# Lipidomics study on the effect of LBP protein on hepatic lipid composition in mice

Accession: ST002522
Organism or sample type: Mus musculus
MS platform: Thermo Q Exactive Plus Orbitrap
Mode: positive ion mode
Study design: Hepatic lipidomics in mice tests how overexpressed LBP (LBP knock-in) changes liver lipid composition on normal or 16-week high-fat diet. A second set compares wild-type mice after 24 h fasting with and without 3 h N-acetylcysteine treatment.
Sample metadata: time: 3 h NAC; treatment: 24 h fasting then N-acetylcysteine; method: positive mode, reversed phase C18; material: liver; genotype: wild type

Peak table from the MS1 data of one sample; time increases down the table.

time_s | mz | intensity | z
1115 | 764.5730 | 4.3e6 | 1
1115 | 734.5677 | 4.3e6 | -
1115 | 972.7987 | 4.0e6 | 1
1115 | 980.8615 | 4.0e6 | 1
1115 | 815.6975 | 4.0e6 | -
1115 | 968.7685 | 3.9e6 | 1
1115 | 816.7048 | 3.7e6 | -
1115 | 970.7832 | 3.7e6 | 1
1115 | 218.6924 | 3.6e6 | -
1115 | 858.7546 | 3.5e6 | 1
1115 | 824.7684 | 3.5e6 | -
1115 | 974.8130 | 3.4e6 | 1
1115 | 879.7426 | 3.3e6 | 1
1115 | 966.8475 | 3.3e6 | 1
1115 | 218.1890 | 3.2e6 | -
1115 | 918.8472 | 3.2e6 | -
1115 | 603.5346 | 3.1e6 | 1
1115 | 638.5712 | 3.1e6 | 1
1115 | 970.8767 | 3.1e6 | 1
1115 | 927.7438 | 3.0e6 | -
1115 | 916.8295 | 2.9e6 | 1
1115 | 976.8301 | 2.9e6 | 1
1115 | 744.5522 | 2.9e6 | -
1115 | 986.9068 | 2.9e6 | 1
1115 | 914.8161 | 2.7e6 | 1
1115 | 978.8451 | 2.7e6 | -
1115 | 942.7491 | 2.7e6 | 1
1115 | 866.7243 | 2.5e6 | 1
1115 | 740.5213 | 2.4e6 | -
1115 | 224.6922 | 2.4e6 | -
1115 | 885.7751 | 2.3e6 | -
1115 | 658.5396 | 2.3e6 | 1
1115 | 907.7745 | 2.3e6 | -
1115 | 908.7717 | 2.2e6 | 1
1115 | 648.6289 | 2.2e6 | -
1115 | 218.4400 | 2.1e6 | -
1115 | 662.5719 | 2.1e6 | 1
1115 | 792.7064 | 2.0e6 | -
1115 | 680.4795 | 2.0e6 | -
1115 | 684.5553 | 2.0e6 | -
1115 | 940.8345 | 2.0e6 | 1
1115 | 855.7414 | 2.0e6 | 1
1115 | 912.7999 | 2.0e6 | 1
1115 | 218.9435 | 2.0e6 | -
1115 | 219.1964 | 1.9e6 | -
1115 | 834.7540 | 1.9e6 | -
1115 | 218.6991 | 1.9e6 | -
1115 | 972.8929 | 1.9e6 | 1
1115 | 812.6548 | 1.8e6 | -
1115 | 878.7333 | 1.8e6 | -
1115 | 225.1959 | 1.8e6 | -
1115 | 218.1956 | 1.8e6 | -
1115 | 627.5342 | 1.7e6 | -
1115 | 1006.8777 | 1.7e6 | 1
1115 | 270.2290 | 1.7e6 | -
1115 | 910.7883 | 1.7e6 | 1
1115 | 750.5580 | 1.7e6 | -
1115 | 682.5389 | 1.6e6 | -
1115 | 555.4400 | 1.6e6 | 1
1115 | 551.5023 | 1.6e6 | -
1115 | 285.2206 | 1.6e6 | -
1115 | 630.6180 | 1.6e6 | -
1115 | 857.7520 | 1.6e6 | -
1115 | 612.5551 | 1.4e6 | 1
1115 | 557.4547 | 1.4e6 | -
1115 | 992.8616 | 1.4e6 | -
1115 | 539.4454 | 1.4e6 | -
1115 | 337.2729 | 1.4e6 | -
1115 | 1004.8623 | 1.3e6 | 1
1115 | 988.9233 | 1.2e6 | -
1115 | 267.2099 | 1.2e6 | -
1115 | 660.5549 | 1.2e6 | -
1115 | 218.9499 | 1.1e6 | 2
1115 | 339.2885 | 1.1e6 | -
1115 | 876.8997 | 1.0e6 | -
1115 | 876.6992 | 9.9e5 | -
1115 | 686.5700 | 9.8e5 | -
1115 | 570.4571 | 9.6e5 | -
1115 | 283.2048 | 9.6e5 | -
1115 | 1264.1891 | 9.4e5 | -
1115 | 836.7661 | 9.3e5 | -
1115 | 990.8488 | 9.1e5 | 1
1115 | 608.5241 | 8.7e5 | -
1115 | 540.4477 | 8.3e5 | -
1115 | 632.5245 | 7.8e5 | -
1116 | 301.2229 | 1.5e6 | -
1118 | 1195.1288 | 1.1e6 | 1
1118 | 1169.1105 | 9.3e5 | -
1119 | 1541.4085 | 9.9e5 | 1
1120 | 1183.1277 | 2.5e6 | 1
1120 | 1158.1149 | 9.9e5 | -
1120 | 338.3408 | 8.3e5 | -
1122 | 1209.1439 | 3.1e6 | 1
1122 | 1235.1582 | 1.7e6 | 1
1122 | 1221.1437 | 1.5e6 | 1
1123 | 1536.4387 | 1.2e6 | -
1123 | 1350.2061 | 8.3e5 | -
1125 | 865.8045 | 1.1e6 | -
1126 | 1480.3401 | 9.4e5 | -
1127 | 1389.2876 | 2.4e6 | 1
1127 | 1505.3490 | 1.3e6 | -
1129 | 1237.1740 | 2.0e6 | 1
1129 | 1211.1594 | 1.8e6 | 1
1129 | 1223.1585 | 1.5e6 | 1
1129 | 1197.1413 | 8.7e5 | 1
1129 | 1186.1467 | 8.3e5 | -
1130 | 893.8346 | 1.0e6 | -
1130 | 301.2293 | 8.5e5 | -
1130 | 1455.3340 | 8.2e5 | 1
1130 | 1249.1739 | 7.6e5 | 1
1130 | 1263.1894 | 7.6e5 | 1
1133 | 1481.3510 | 2.2e6 | 1
1135 | 1547.3983 | 1.8e6 | 1
1135 | 1391.3041 | 1.3e6 | 1
1137 | 1457.3515 | 1.1e7 | 1
1137 | 1573.4138 | 2.8e6 | 1
1137 | 1431.3344 | 8.1e5 | 1
1140 | 1523.3987 | 2.7e6 | 1
1141 | 922.8683 | 1.0e6 | -
1142 | 1549.4140 | 6.1e6 | 1
1142 | 947.8798 | 2.5e6 | -
1142 | 892.8310 | 1.7e6 | -
1145 | 1459.3664 | 5.4e6 | 1
1145 | 1615.4617 | 1.2e6 | 1
1146 | 1433.3515 | 7.8e6 | 1
1146 | 1641.4784 | 2.6e6 | 1
1146 | 1499.3986 | 2.6e6 | 1
1146 | 1553.4347 | 1.1e6 | 1
1149 | 1591.4626 | 1.4e6 | 1
1152 | 1617.4768 | 3.7e6 | 1
1155 | 282.2785 | 1.6e6 | -
1155 | 453.2277 | 8.2e5 | -
1156 | 1567.4581 | 1.4e6 | 1
1160 | 301.2276 | 9.7e5 | -
1164 | 1595.4913 | 1.0e7 | 1
1164 | 1530.4484 | 2.8e6 | 1
1165 | 1569.4765 | 1.0e7 | 1
1165 | 948.8924 | 6.1e6 | -
1165 | 1661.5391 | 4.8e6 | 1
1169 | 878.9155 | 8.5e5 | 1
1175 | 1663.5550 | 2.1e6 | 1
1175 | 1598.5116 | 1.5e6 | 1
1176 | 1637.5403 | 1.4e6 | 1
1176 | 787.6021 | 7.5e5 | -
1186 | 920.8613 | 3.1e6 | -
1186 | 854.8064 | 1.4e6 | -
1204 | 878.9143 | 7.8e5 | -
1205 | 919.8485 | 1.6e6 | -
1210 | 921.8642 | 1.9e6 | -
1214 | 878.8914 | 1.1e6 | -
1214 | 878.9137 | 9.5e5 | -
1219 | 210.0791 | 9.3e5 | -
1222 | 210.1333 | 8.0e5 | -
1224 | 883.7694 | 6.3e6 | 1
1224 | 881.7535 | 4.1e6 | 1
1227 | 899.7419 | 2.6e6 | 1
1227 | 232.1151 | 1.2e6 | 1
1229 | 897.7269 | 2.0e6 | 1
1242 | 226.9511 | 1.0e6 | -
1248 | 846.7539 | 1.4e7 | 1
1248 | 850.7829 | 1.4e7 | 1
1248 | 928.8278 | 1.4e7 | 1
1248 | 948.7983 | 1.1e7 | 1
1248 | 946.7827 | 9.6e6 | 1
1248 | 950.8130 | 8.4e6 | 1
1248 | 894.7537 | 8.3e6 | 1
1248 | 879.7392 | 7.8e6 | 1
1248 | 877.7271 | 6.9e6 | 1
1248 | 844.7388 | 6.1e6 | 1
1248 | 944.7681 | 5.6e6 | 1
1248 | 903.7402 | 5.6e6 | 1
1248 | 893.6972 | 4.9e6 | 1
1248 | 905.7550 | 4.9e6 | 1
1248 | 783.5724 | 4.5e6 | -
1248 | 768.5531 | 4.1e6 | 1
1248 | 895.7118 | 4.1e6 | 1
1248 | 868.7400 | 4.0e6 | 1
1248 | 930.7713 | 3.6e6 | 1
1248 | 820.7377 | 3.5e6 | 1
1248 | 764.5220 | 3.4e6 | -
1248 | 916.7890 | 3.2e6 | 1
1248 | 901.7281 | 3.1e6 | -
1248 | 914.7767 | 3.0e6 | 1
1248 | 932.7863 | 2.9e6 | 1
1248 | 956.8610 | 2.9e6 | 1
1248 | 918.7512 | 2.8e6 | -
1248 | 919.7107 | 2.8e6 | 1
1248 | 888.7619 | 2.6e6 | 1
1248 | 928.7530 | 2.6e6 | 1
1248 | 954.8441 | 2.6e6 | 1
1248 | 269.2258 | 2.5e6 | 1
1248 | 958.8759 | 2.5e6 | -
1248 | 890.7772 | 2.4e6 | 1
1248 | 575.5027 | 2.4e6 | 1
1248 | 974.8134 | 2.3e6 | 1
1248 | 636.5559 | 2.3e6 | 1
1248 | 927.7392 | 2.2e6 | -
1248 | 599.5030 | 2.2e6 | 1
1248 | 601.5191 | 2.2e6 | 1
1248 | 888.8018 | 2.1e6 | 1
